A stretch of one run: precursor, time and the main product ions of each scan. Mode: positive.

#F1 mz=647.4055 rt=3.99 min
89.0599/71
125.0967/28
133.0854/132
177.1134/41
197.1147/37
215.1277/1000
216.1327/85
221.1380/27
259.1541/171
260.1609/48
283.1863/20
303.1494/33
303.1774/53
309.1862/27
347.2108/56
391.2332/30
611.3580/123
612.3646/38
629.3730/94
630.3708/27
647.4034/299

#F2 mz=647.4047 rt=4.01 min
89.0602/126
125.0956/29
133.0868/91
177.1126/70
215.1275/1000
216.1287/141
241.1448/22
259.1539/225
260.1576/26
285.1743/22
303.1798/151
304.1826/52
347.2080/50
435.2548/21
463.2503/28
611.3624/115
612.3666/56
629.3761/152
630.3856/60
647.4042/375

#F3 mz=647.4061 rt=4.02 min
89.0604/130
125.0996/33
133.0849/96
177.1078/35
197.1175/44
215.1271/1000
216.1307/212
217.1354/47
225.0909/31
259.1558/98
260.1543/32
303.1783/138
347.2070/56
373.2282/34
391.2277/28
611.3634/56
612.3884/56
613.3855/40
629.3698/150
630.3920/28
645.3837/50
647.4049/321

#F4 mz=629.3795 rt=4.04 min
87.0428/127
89.0579/699
124.0825/172
133.0846/620
144.0765/216
146.0962/124
166.0919/195
177.1121/688
186.1167/127
199.1283/177
215.1294/1000
216.1339/195
243.1189/121
243.1520/135
283.1508/243
291.1728/137
303.1755/317
305.1603/148
347.2048/169
391.2307/240
465.5485/127
611.3552/319

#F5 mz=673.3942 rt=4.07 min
89.0612/95
102.0676/99
133.0855/175
157.0820/83
159.0974/65
177.1119/164
197.1196/80
215.1285/1000
216.1301/125
217.1357/72
259.1534/226
303.1795/105
347.2109/206
353.2236/72
391.2253/69
401.1903/63
408.7379/62
409.1656/61
655.3857/127
656.3918/113
671.2979/89
673.4039/118

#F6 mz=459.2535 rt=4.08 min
80.0543/45
89.0623/112
105.0686/45
133.0854/115
155.1069/47
174.1164/75
195.1206/50
199.1312/170
251.0810/62
265.2099/67
277.1697/47
287.1223/53
309.1978/50
339.2302/50
340.1593/47
343.1746/53
345.1820/65
369.7213/53
412.0622/55
425.2954/63
442.3953/60
459.2560/1000

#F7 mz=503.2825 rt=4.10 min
80.0553/62
89.0607/145
102.0693/65
111.0734/78
124.0804/52
133.0874/250
146.0972/61
168.1053/61
175.0883/36
177.1129/102
178.1199/49
199.1292/88
209.7629/36
213.1031/34
221.1404/45
241.1873/39
328.2100/35
345.1430/102
442.2741/49
478.0942/36
491.2166/36
503.2843/1000

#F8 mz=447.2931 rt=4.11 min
103.0738/34
121.1004/30
128.0718/42
130.8566/28
163.0838/37
200.1509/30
203.1433/28
207.1599/33
212.1584/30
216.0791/28
221.1403/34
247.7625/34
304.1067/28
389.1476/31
428.3182/157
429.3266/54
430.3301/180
431.3363/34
439.1602/28
445.1311/30
445.2624/30
447.2955/1000

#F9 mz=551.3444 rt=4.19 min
89.0610/48
124.0793/38
133.0866/198
151.0451/35
155.1006/47
177.1125/76
184.1208/41
199.1318/1000
200.1351/155
243.1596/44
254.1576/51
296.6920/46
300.1813/86
332.1679/43
425.2676/52
426.2815/63
427.2654/36
449.2904/54
547.2874/42
548.3135/398
549.2698/105
549.3126/179

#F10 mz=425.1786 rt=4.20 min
89.0605/182
99.0794/79
104.9927/65
117.0990/146
121.0706/117
165.1367/105
170.1210/77
187.1471/84
199.1263/77
203.1039/84
207.0811/84
233.1713/81
263.1990/77
285.1421/77
305.1419/141
321.1077/84
350.1533/93
365.1620/112
386.1845/69
389.2266/74
423.2081/115
425.1808/1000

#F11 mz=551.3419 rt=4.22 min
89.0609/49
133.0842/61
168.1009/76
190.1297/66
199.1339/1000
200.1410/76
216.0838/63
225.1582/66
299.1738/250
300.1833/212
301.1891/51
331.2064/76
424.2562/128
495.2820/55
530.3521/55
531.3148/78
539.6871/54
548.0833/53
548.3156/103
548.9160/79
549.3405/270
551.3471/51

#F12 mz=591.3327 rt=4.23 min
87.0458/20
89.0600/48
117.0900/21
124.0806/29
133.0831/41
133.1060/23
140.1164/23
144.0781/19
161.1159/23
169.1055/24
175.0986/27
183.8624/27
184.1459/21
190.1115/23
199.1328/161
299.1380/59
315.1327/23
321.1326/32
388.2033/22
466.2291/112
467.2370/44
591.3321/1000

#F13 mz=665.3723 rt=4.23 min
89.0589/51
124.0808/31
133.0870/70
151.1134/45
177.1128/80
191.0896/30
194.0879/38
211.1406/31
213.1336/31
229.1525/75
317.2245/32
407.2078/35
583.3243/30
585.3319/30
600.0385/31
611.1713/29
653.1522/33
656.3957/29
662.3806/34
662.4182/30
663.3599/42
665.3736/1000

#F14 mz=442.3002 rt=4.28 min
89.0610/57
115.0800/24
117.0661/21
117.0827/27
143.1068/1000
144.1125/66
145.0647/28
161.1348/39
177.1125/33
232.1091/22
239.1349/27
244.1214/21
255.2079/24
275.1856/21
310.1087/21
315.0584/25
321.1352/28
423.2486/29
425.2695/248
426.2854/29
435.9945/21
442.3013/280

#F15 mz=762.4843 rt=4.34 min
89.0580/141
133.0844/136
133.9696/76
159.0966/84
161.0873/110
183.1221/84
199.1317/1000
205.1053/91
219.0349/86
221.0636/81
228.8049/76
239.1048/81
239.1461/86
243.1617/119
245.1315/76
277.2243/110
304.1780/79
400.2674/84
533.9332/119
706.1967/76
727.4406/100
762.4803/649

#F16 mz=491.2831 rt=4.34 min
137.0945/13
146.0849/16
161.1331/16
165.0911/41
178.1282/14
193.0460/13
255.2174/19
270.7184/15
273.2217/57
383.2925/55
384.3052/14
411.2878/36
412.3261/41
428.3105/15
430.3315/250
431.3382/39
472.3400/49
473.3383/29
488.3377/15
489.2557/17
489.2939/18
491.2810/1000

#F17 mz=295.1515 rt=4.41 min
95.0873/226
107.0848/51
123.0794/49
125.0181/66
139.0547/37
153.1285/63
175.1115/66
187.1304/40
216.1290/40
235.1272/129
252.0724/40
252.1017/37
252.9748/28
257.1614/30
271.0452/30
276.1663/39
279.2187/30
295.1546/1000

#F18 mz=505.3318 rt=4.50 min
80.0528/42
86.0564/26
89.0592/26
119.0842/36
134.9347/26
145.0978/27
171.1133/28
220.1359/33
225.1443/33
231.1615/32
317.1004/34
335.6653/35
346.6849/33
383.1948/36
429.6766/29
444.2032/32
469.2881/31
487.7766/31
502.3398/31
503.2317/33
503.2708/28
505.3362/1000

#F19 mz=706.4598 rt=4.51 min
89.0593/359
105.0718/52
133.0840/116
143.1080/1000
177.1129/122
187.1308/78
213.0856/63
220.1503/53
343.2262/58
347.1785/55
405.1876/52
414.2525/52
436.1690/50
465.2800/69
525.2149/77
570.3143/50
689.4190/94
691.4388/92
704.2089/67
704.3562/52
704.4191/56
706.4509/677

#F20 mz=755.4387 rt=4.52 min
74.9459/45
89.0562/45
133.1018/43
143.1054/154
145.0993/43
213.1672/63
227.0745/50
243.1388/45
249.1433/45
294.1400/43
299.8597/56
367.0189/46
380.8443/50
383.8720/52
385.1039/46
429.0779/43
429.1202/50
611.3628/48
613.3503/48
674.3784/50
751.4819/88
755.4399/1000

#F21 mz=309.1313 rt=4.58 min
83.0106/63
89.0576/99
95.0824/60
119.0836/60
120.0954/90
125.0973/96
145.0222/63
165.0884/63
169.9826/63
176.9681/55
185.1324/66
209.0971/68
223.8189/112
224.1564/93
239.1283/63
247.2064/55
249.0991/167
250.1211/71
307.1106/71
307.1538/145
307.2985/79
309.1328/1000

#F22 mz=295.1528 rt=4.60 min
93.0678/27
95.0490/36
95.0830/43
99.0833/39
102.0631/36
119.0864/36
149.0208/50
153.1242/40
161.0646/27
177.1232/46
192.0909/27
235.1301/113
237.1112/33
286.0879/33
293.2066/44
295.1541/1000

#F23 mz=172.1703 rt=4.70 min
148.9819/45
153.9806/62
172.1674/1000

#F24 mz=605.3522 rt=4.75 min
87.0428/213
109.1022/91
146.0949/88
179.1423/104
196.0816/88
243.1414/149
254.1431/98
261.1341/116
278.8338/134
291.1586/128
298.1691/131
353.2094/165
360.1137/119
421.2682/104
429.1975/94
465.2849/91
512.8434/104
543.2562/110
549.2356/122
593.9642/88
603.3016/189
605.3532/1000

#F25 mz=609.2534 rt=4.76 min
89.0599/179
109.0995/154
117.0928/135
129.0710/135
131.0918/173
177.1128/186
182.1195/138
199.1343/112
221.1112/109
232.1279/106
323.0824/106
377.8426/128
485.7781/112
487.2644/128
489.2120/202
491.1801/119
538.8271/122
551.2979/125
601.3613/144
606.3518/250
607.3255/208
609.2554/1000

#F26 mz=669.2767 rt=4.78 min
89.0578/83
115.0746/86
153.0608/103
154.1270/103
163.1512/81
177.1161/88
199.1275/106
243.1543/91
254.1426/88
279.0351/116
298.1596/96
369.1652/108
379.0203/98
435.9552/96
505.2470/83
547.3236/103
549.2280/171
608.3966/91
610.2500/149
626.3678/91
627.3943/91
669.2764/1000

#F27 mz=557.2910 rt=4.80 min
81.0713/60
93.0756/45
117.0920/179
124.0845/45
166.0877/47
175.1338/204
177.1055/57
181.1100/42
196.0898/48
215.1614/42
233.1750/135
288.2005/45
291.2160/105
328.6860/60
529.1980/71
541.4156/131
553.7952/50
554.2675/86
555.2412/62
555.2665/74
555.3729/66
557.2960/1000

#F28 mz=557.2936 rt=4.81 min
90.0682/38
101.0603/36
115.0791/33
118.0939/33
143.1062/73
155.1078/51
161.1301/33
175.1363/45
185.0386/44
189.1127/35
197.9308/44
233.1734/42
235.0968/36
375.2256/41
449.0950/35
495.2661/35
507.3300/38
515.4927/49
555.1552/55
555.2527/104
555.2910/62
557.2917/1000

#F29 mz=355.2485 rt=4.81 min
108.0885/56
109.0990/63
123.0783/88
157.0894/65
159.1236/74
171.0068/79
177.1320/76
179.0704/61
212.1103/58
217.1021/85
219.0882/83
219.1757/58
233.0909/58
247.1624/56
280.1302/83
295.1546/56
295.2320/63
322.2268/56
353.1609/58
353.2000/56
353.2306/124
355.2447/1000

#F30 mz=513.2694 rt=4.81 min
107.0844/119
115.0808/99
117.0907/129
134.9237/92
161.1152/99
189.1281/136
195.1146/112
224.1724/116
228.1785/105
242.2774/99
262.1681/116
305.2038/119
319.1820/99
331.1553/99
385.1453/95
401.1930/109
477.1881/99
506.9220/122
511.2187/211
511.2925/102
511.3492/143
513.2620/1000

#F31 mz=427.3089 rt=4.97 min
133.0863/27
171.1382/1000
172.1416/131
409.2788/187
410.2834/50
427.3069/22

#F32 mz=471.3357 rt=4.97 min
89.0597/30
133.0867/33
171.1381/1000
172.1422/127
453.3059/145
454.3112/53
469.2064/48
471.3317/30

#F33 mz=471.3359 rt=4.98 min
89.0597/34
133.0859/28
171.1381/1000
172.1416/99
453.3057/165
454.3082/45
471.3358/31

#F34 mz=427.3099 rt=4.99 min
89.0594/24
171.1383/1000
172.1410/116
409.2801/127
410.2823/35
427.3074/27

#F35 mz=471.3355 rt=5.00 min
89.0593/34
133.0857/35
171.1382/1000
172.1420/116
453.3063/187
454.3098/40
471.3365/39

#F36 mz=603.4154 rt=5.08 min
89.0597/36
133.0856/57
171.1382/1000
172.1413/97
177.1131/33
585.3862/145
586.3889/57
603.4141/154

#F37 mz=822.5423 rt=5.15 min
89.0582/105
95.0512/27
133.0863/166
171.1378/1000
172.1452/100
175.1503/22
177.1165/74
199.1330/27
217.1966/24
259.1929/26
581.3763/26
621.4091/26
623.4304/24
703.4266/32
779.3863/26
805.5060/36
806.5166/46
819.2563/32
820.0848/25
820.5295/30
820.9427/29
822.5429/704

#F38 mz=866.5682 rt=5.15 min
89.0602/257
168.1417/72
171.1392/1000
172.1403/109
201.1349/41
215.0974/42
215.1642/43
261.1485/53
265.1632/92
303.2151/83
323.2462/61
343.1401/80
345.1301/54
347.2090/45
422.7224/51
665.4371/57
689.2615/63
766.3179/42
849.5463/57
863.4659/63
863.5259/58
866.5758/763

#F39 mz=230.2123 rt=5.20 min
91.0587/82
128.0598/56
133.0949/77
141.0657/61
171.1421/85
173.0903/85
184.2124/50
185.2104/61
202.2171/502
207.2152/58
211.1554/85
212.2038/317
215.0558/85
230.2155/1000

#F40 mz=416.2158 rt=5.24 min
107.0873/27
119.0131/22
119.0861/1000
120.0882/90
129.0489/35
133.0643/30
135.0803/121
136.0843/27
179.1409/25
341.1917/32

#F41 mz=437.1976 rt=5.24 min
85.1014/58
89.0649/82
101.0607/58
105.0737/52
139.0807/68
146.9833/58
203.0128/60
235.0751/56
240.9530/54
254.2144/78
258.9940/48
285.0065/52
337.1139/54
357.1463/88
368.7279/64
391.1468/62
394.2802/92
411.1591/52
411.8875/62
430.1430/134
433.1600/62
437.1945/1000

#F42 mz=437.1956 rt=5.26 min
172.1404/60
191.1808/55
201.1624/49
203.0516/49
218.0521/57
227.1961/60
243.1160/94
256.1022/57
263.9232/62
268.0843/57
289.0709/60
303.1330/53
355.0612/53
357.1382/55
375.2434/60
379.2545/53
387.1723/60
391.1502/82
407.1169/55
412.1261/99
414.1823/55
437.1913/1000

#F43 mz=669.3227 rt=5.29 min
110.0769/62
131.0840/47
133.0897/55
153.1205/51
181.0483/52
199.1259/52
205.1913/55
243.1590/63
249.1587/49
251.1664/54
283.1909/49
357.1458/1000
358.1514/203
369.2339/68
517.2802/70
571.3351/111
583.5416/55
585.3894/51
587.4204/57
589.3566/55
605.3441/54
666.3644/81

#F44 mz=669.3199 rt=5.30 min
89.0595/63
100.0468/50
145.0818/50
184.1329/60
185.0415/49
204.1263/55
239.1416/66
297.1614/47
323.2271/52
357.1488/1000
357.4411/47
358.1496/260
359.1426/118
374.2246/58
375.1547/49
411.1852/60
489.3369/64
549.2960/80
571.3472/66
607.1113/49
665.6154/70
666.4014/69

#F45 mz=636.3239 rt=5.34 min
117.0686/161
129.0736/207
143.0899/175
145.1048/298
163.1177/172
197.1305/189
199.1485/1000
200.1501/305
205.1695/186
257.1888/386
259.1671/267
317.2078/474
319.1917/463
341.1764/172
519.2589/347
557.2986/618
559.2740/702
560.2700/256
579.2512/182
581.2553/432
633.3708/161
634.3322/211

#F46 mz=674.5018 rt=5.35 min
89.0612/254
113.0562/127
117.0909/444
133.0846/220
175.1308/265
197.9865/127
199.1656/127
201.1319/127
233.1730/235
291.2173/142
314.8671/127
335.1566/175
357.1532/351
358.1514/205
359.1467/153
397.2203/153
465.3632/142
563.3186/146
657.4879/209
671.3259/153
672.4589/276
674.5100/1000

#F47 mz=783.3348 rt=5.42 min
133.0829/90
157.0721/83
169.0987/74
171.0155/90
177.1168/79
190.0952/79
281.1862/81
321.2497/74
323.2553/104
467.1580/97
515.1961/90
663.2988/126
667.3303/79
678.9755/74
680.3652/79
699.3197/77
723.3219/151
724.3267/149
779.5341/79
779.9784/79
780.1454/99
783.3407/1000

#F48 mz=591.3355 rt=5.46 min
99.0784/42
149.1362/47
171.1413/118
227.1997/66
228.2060/43
249.1339/47
254.1423/54
254.2112/39
261.0225/51
341.1290/72
351.2246/39
365.2237/53
403.2643/45
467.9984/63
470.3416/64
497.6519/54
529.2988/79
539.3068/46
588.3042/62
588.3801/79
589.3489/67
591.3350/1000

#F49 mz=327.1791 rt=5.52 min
93.0715/50
108.0528/50
109.1029/56
119.0837/68
149.1317/46
153.0982/93
159.0090/64
169.0355/46
171.0077/199
174.9824/64
185.0294/99
189.1719/60
200.0460/70
206.1665/58
209.1144/60
284.2626/66
296.1932/52
305.2114/48
309.2216/58
317.1725/64
325.1674/209
327.1795/1000

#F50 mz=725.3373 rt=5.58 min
143.0843/69
177.1130/72
225.1643/64
339.2527/65
345.1961/61
392.2957/60
425.2326/65
440.7738/61
485.2516/81
605.3005/95
606.2941/100
645.3212/103
665.3198/125
666.3261/122
667.3128/115
668.2963/119
681.9036/65
722.3852/70
722.9221/70
723.3282/100
723.4171/103
725.3384/1000

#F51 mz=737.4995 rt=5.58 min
159.1115/49
174.1355/46
199.1343/61
199.1706/73
227.7385/43
297.1855/55
371.1515/63
372.1852/43
388.1774/44
440.2256/51
526.2894/50
543.3173/46
657.3200/45
658.3678/64
679.3000/102
680.2923/45
725.9630/46
733.4645/43
734.4758/66
735.3551/54
735.4829/85
737.5065/1000

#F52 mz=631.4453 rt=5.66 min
89.0601/51
133.0855/50
177.1134/27
199.1694/1000
200.1729/102
613.4178/132
614.4198/48
631.4464/165

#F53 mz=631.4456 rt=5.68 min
89.0595/60
133.0855/62
199.1694/1000
200.1728/134
613.4175/107
614.4200/40
631.4454/139

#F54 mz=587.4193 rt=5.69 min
89.0598/36
133.0860/54
177.1105/22
199.1695/1000
200.1728/139
569.3896/140
570.3937/49
587.4189/112

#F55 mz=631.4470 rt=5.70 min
89.0596/54
133.0869/69
199.1695/1000
200.1728/105
613.4183/128
614.4175/39
631.4456/181

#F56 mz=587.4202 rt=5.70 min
89.0599/41
133.0863/54
177.1109/22
199.1697/1000
200.1730/135
569.3900/169
570.3932/54
587.4183/146

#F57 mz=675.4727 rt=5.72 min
89.0598/73
133.0855/88
177.1123/22
199.1691/1000
200.1728/171
657.4456/131
658.4393/31
675.4750/220

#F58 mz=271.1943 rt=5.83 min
81.0712/382
86.0562/78
95.0862/583
123.1177/75
151.1491/1000
152.1528/232
155.0883/96
169.1568/96
211.1681/171
212.9729/92
225.0745/85
227.2131/55
235.2012/99
252.2098/72
271.1936/222

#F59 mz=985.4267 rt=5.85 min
89.0598/107
141.0724/95
159.1185/87
165.0668/90
219.1174/115
311.1183/84
361.2639/92
385.1670/169
386.1884/97
506.2615/105
565.2708/118
673.3124/113
745.3346/141
803.3767/102
812.3408/90
822.4888/105
865.4185/143
925.4122/238
926.3970/110
970.9843/90
983.4413/829
985.4230/1000

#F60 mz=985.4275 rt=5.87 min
102.0668/75
133.0842/108
182.1056/126
193.1004/89
223.1438/168
224.1496/91
225.1659/104
389.1354/84
421.2830/86
473.2518/82
517.2989/86
625.2933/113
644.3452/89
743.3514/84
802.5049/77
863.3870/80
923.4541/77
925.3955/228
981.4373/150
981.4756/130
983.4324/431
985.4349/1000

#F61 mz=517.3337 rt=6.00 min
133.0844/106
133.1026/95
135.1198/107
163.1440/81
174.1226/63
199.1654/61
203.1820/63
217.1194/72
261.1831/81
279.2314/66
321.2455/130
373.1467/66
381.2681/69
441.2728/124
443.2566/76
454.1685/86
455.1777/61
457.3161/70
468.3069/115
472.1819/95
515.3312/88
517.3320/1000

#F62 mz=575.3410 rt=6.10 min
87.0394/37
89.0609/62
124.0806/58
133.0872/163
147.0675/38
155.0666/38
161.1188/36
187.0995/37
199.1691/39
200.1662/40
219.0276/40
259.2036/67
274.1370/40
299.1622/40
304.1973/37
375.3424/40
407.2059/40
490.8091/49
533.1248/37
572.3378/95
573.3640/129
575.3407/1000

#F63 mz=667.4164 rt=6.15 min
80.0543/310
89.0585/1000
102.0700/328
117.0921/398
133.0869/943
144.0783/389
177.1133/699
209.1173/280
221.1432/232
227.2009/214
247.2045/241
254.1437/220
265.1639/232
291.2314/289
307.2613/464
309.1928/265
363.1708/247
407.2036/407
451.2314/280
664.3998/271
665.4319/584
665.7574/413

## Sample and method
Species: Homo sapiens
Mass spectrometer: maXis impact HD
Run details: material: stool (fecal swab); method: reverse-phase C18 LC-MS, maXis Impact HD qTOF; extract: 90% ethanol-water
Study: American Gut Phase 1 - Metabolomics
MassIVE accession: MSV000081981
